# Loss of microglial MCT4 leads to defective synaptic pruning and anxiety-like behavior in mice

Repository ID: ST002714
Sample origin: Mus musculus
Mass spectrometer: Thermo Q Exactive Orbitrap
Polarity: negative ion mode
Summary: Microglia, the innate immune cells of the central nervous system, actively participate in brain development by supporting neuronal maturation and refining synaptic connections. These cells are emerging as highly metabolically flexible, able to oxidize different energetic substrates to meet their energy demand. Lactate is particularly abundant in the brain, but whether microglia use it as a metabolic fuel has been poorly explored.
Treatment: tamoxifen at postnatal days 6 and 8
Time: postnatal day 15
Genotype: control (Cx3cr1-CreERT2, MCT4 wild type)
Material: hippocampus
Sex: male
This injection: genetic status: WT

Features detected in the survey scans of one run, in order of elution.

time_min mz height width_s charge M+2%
2.65 595.372 3.8e3 7 - -
2.65 243.123 3.3e3 22 - -
2.66 609.528 4.1e4 2 - -
2.66 365.247 3.7e4 2 - -
2.66 375.274 2.3e4 3 - -
2.66 367.244 1.3e4 2 - -
2.66 97.064 4.5e3 7 - -
2.66 169.086 3.6e3 12 - -
2.66 147.945 3.5e3 8 - -
2.67 98.011 9.6e3 10 - -
2.67 355.264 2.0e4 2 - -
2.67 99.044 4.5e3 23 - -
2.67 136.897 3.2e3 4 - -
2.67 132.953 3.1e3 5 - -
2.68 125.899 6.9e3 7 - -
2.68 404.328 5.6e3 35 - -
2.68 313.165 3.0e3 9 - -
2.69 415.306 2.4e4 2 - -
2.69 530.302 3.3e3 4 - -
2.69 345.155 3.2e3 5 - -
2.70 103.016 1.5e4 5 - -
2.70 91.012 4.9e3 4 - -
2.71 119.035 8.5e3 4 - -
2.72 389.267 5.5e3 9 - -
2.72 236.971 4.2e3 22 - -
2.72 237.098 4.2e3 6 - -
2.72 187.097 3.4e3 3 - -
2.72 462.351 3.2e3 6 - -
2.73 701.539 3.4e3 5 - -
2.73 845.609 2.8e3 4 - -
2.73 723.515 2.7e3 3 - -
2.73 329.160 2.7e3 6 - -
2.73 365.247 3.3e4 2 - -
2.73 375.274 2.7e4 2 - -
2.73 390.292 2.1e4 3 - -
2.73 635.543 1.5e4 2 - -
2.73 571.512 1.5e4 4 - -
2.73 580.360 8.7e3 19 - -
2.73 330.291 4.0e3 5 - -
2.73 804.575 2.9e3 6 - -
2.74 773.532 2.8e4 30 - -
2.74 827.564 7.6e3 36 - -
2.74 891.593 3.2e3 5 - -
2.74 363.249 3.1e3 4 - -
2.76 156.997 4.2e3 17 - -
2.78 267.233 4.4e4 5 1 -
2.78 415.306 2.8e4 3 - -
2.79 747.516 4.9e4 27 - -
2.80 159.030 4.0e4 10 - -
2.80 552.273 3.8e4 6 1 -
2.80 132.019 3.7e4 10 - -
2.80 143.035 3.1e4 10 - -
2.80 145.014 3.1e4 10 - -
2.80 144.019 2.7e4 2 - -
2.80 174.041 2.4e4 6 - -
2.80 119.024 2.4e4 8 - -
2.80 172.025 1.9e4 4 - -
2.80 142.015 1.9e4 11 - -
2.80 168.030 1.6e4 8 - -
2.80 128.011 1.4e4 10 - -
2.80 149.009 1.0e4 13 - -
2.80 125.899 9.4e3 4 - -
2.80 169.014 7.8e3 7 - -
2.80 190.036 7.2e3 10 - -
2.80 199.037 6.4e3 6 - -
2.80 181.051 6.4e3 12 - -
2.80 169.038 6.0e3 9 - -
2.80 225.052 5.3e3 5 - -
2.80 814.537 5.3e3 7 - -
2.80 199.061 5.0e3 5 - -
2.80 121.059 4.3e3 5 - -
2.80 134.058 4.1e3 3 - -
2.80 227.068 4.0e3 7 - -
2.81 156.000 5.5e3 20 - -
2.81 393.286 4.0e3 4 - -
2.82 852.575 1.2e4 9 1 -
2.82 367.242 1.2e4 3 - -
2.82 776.557 1.0e4 13 - -
2.82 840.531 8.2e3 34 - -
2.82 582.377 6.4e3 22 - -
2.82 116.971 5.8e3 22 - -
2.82 134.864 5.7e3 21 - -
2.82 160.934 4.6e3 4 - -
2.82 127.896 4.4e3 15 - -
2.82 129.091 4.3e3 30 - -
2.84 120.019 9.5e4 11 - -
2.84 124.014 6.3e4 11 - -
2.84 141.019 5.0e4 6 - -
2.84 186.041 1.7e4 11 - -
2.84 163.025 1.6e4 11 - -
2.84 158.054 4.9e3 7 - -
2.85 106.043 1.1e4 8 - -
2.85 144.043 1.0e4 10 - -
2.85 96.019 8.9e3 9 - -
2.85 123.038 5.3e3 12 - -
2.85 85.003 4.8e3 9 - -
2.85 204.088 4.6e3 7 - -
2.85 80.000 3.2e4 7 - -
2.85 65.997 2.4e4 10 - -
2.85 171.138 4.5e3 21 - -
2.85 841.534 4.4e3 5 - -
2.86 116.024 8.3e4 8 1 -
2.86 117.019 7.1e4 6 - -
2.86 104.024 5.5e4 7 - -
2.86 102.008 3.7e4 6 - -
2.86 103.016 2.8e4 4 - -
2.86 156.030 2.3e4 6 - -
2.86 109.003 1.9e4 8 - -
2.86 91.012 9.6e3 7 - -
2.86 114.008 7.4e3 9 - -
2.86 82.016 7.2e3 9 - -
2.86 105.032 6.1e3 9 - -
2.86 115.029 3.7e3 5 - -
2.87 519.390 9.3e4 21 - -
2.87 772.528 5.3e4 32 - -
2.87 536.380 2.6e4 15 1 -
2.87 826.560 1.9e4 13 - -
2.87 97.328 1.8e4 72 - -
2.87 834.529 1.7e4 29 - -
2.87 392.319 1.1e4 47 - -
2.87 393.312 7.0e3 37 - -
2.87 369.258 5.8e3 12 - -
2.87 612.385 5.8e3 4 - -
2.87 539.325 5.5e3 37 - -
2.87 165.018 5.5e3 3 - -
2.87 404.328 5.1e3 6 - -
2.87 97.578 4.3e3 38 - -
2.87 331.140 4.3e3 22 - -
2.87 271.119 4.2e3 4 - -
2.88 121.028 4.0e4 3 - -
2.88 392.283 2.8e4 5 - -
2.88 132.899 2.0e4 3 - -
2.88 774.542 1.9e4 29 - -
2.88 106.036 1.2e4 9 - -
2.88 818.591 1.1e4 16 1 -
2.88 125.899 1.0e4 6 - -
2.88 375.268 9.5e3 12 - -
2.88 158.010 8.9e3 10 - -
2.88 172.957 8.4e3 9 - -
2.88 844.607 8.0e3 22 1 -
2.88 868.598 8.0e3 11 - -
2.88 812.522 7.7e3 10 - -
2.88 419.151 7.5e3 9 - -
2.88 212.057 7.3e3 10 - -
2.88 579.357 7.3e3 33 - -
2.88 369.268 6.2e3 4 - -
2.88 243.087 5.3e3 5 - -
2.88 239.092 4.7e3 4 - -
2.88 112.014 4.4e3 4 - -
2.88 723.516 3.9e3 4 - -
2.89 197.082 4.5e3 5 - -
2.89 219.175 4.5e3 16 - -
2.89 466.309 4.2e3 6 - -
2.90 107.043 9.3e4 9 - -
2.90 106.036 1.2e4 6 - -
2.90 106.043 1.2e4 6 - -
2.90 556.304 6.0e3 3 - -
2.90 152.045 5.2e3 10 - -
2.90 94.923 3.8e3 5 - -
2.90 228.088 3.0e3 3 - -
2.91 99.018 7.6e4 7 - -
2.91 118.003 5.0e4 10 - -
2.91 69.008 4.8e4 8 - -
2.91 100.998 4.2e4 6 - -
2.91 94.003 3.7e4 8 - -
2.91 97.003 3.6e4 3 - -
2.91 89.013 2.7e4 6 - -
2.91 107.011 2.5e4 7 - -
2.91 103.016 2.4e4 2 - -
2.91 121.998 2.0e4 8 - -
2.91 106.003 1.8e4 2 - -
2.91 138.030 1.8e4 11 - -
2.91 135.019 1.2e4 10 - -
2.94 417.340 7.5e4 20 - -
2.94 301.238 4.5e4 2 1 -
2.94 357.280 3.8e4 2 - -
2.94 729.625 2.2e4 2 1 -
2.94 291.210 1.4e4 2 - -
2.94 315.254 1.3e4 2 - -
2.94 561.437 1.1e4 4 - -
2.94 337.235 7.9e3 2 - -
2.95 169.038 5.8e3 3 - -
2.95 613.559 4.5e3 2 - -
2.95 94.003 3.3e4 2 - -
2.95 107.011 2.2e4 7 - -
2.95 144.019 2.0e4 2 - -
2.95 103.016 1.6e4 3 - -
2.95 131.011 1.2e4 2 - -
2.95 184.025 1.1e4 8 - -
2.95 528.272 9.4e3 9 - -
2.95 104.011 7.9e3 4 - -
2.95 149.993 6.9e3 23 - -
2.95 74.023 5.9e3 49 - -
2.95 119.047 5.5e3 3 - -
2.95 191.056 4.7e3 4 - -
2.96 524.278 1.0e4 12 - -
2.96 115.039 7.6e3 53 - -
2.96 612.385 5.5e3 3 - -
2.96 100.003 4.6e3 11 - -
2.96 221.103 3.5e3 5 - -
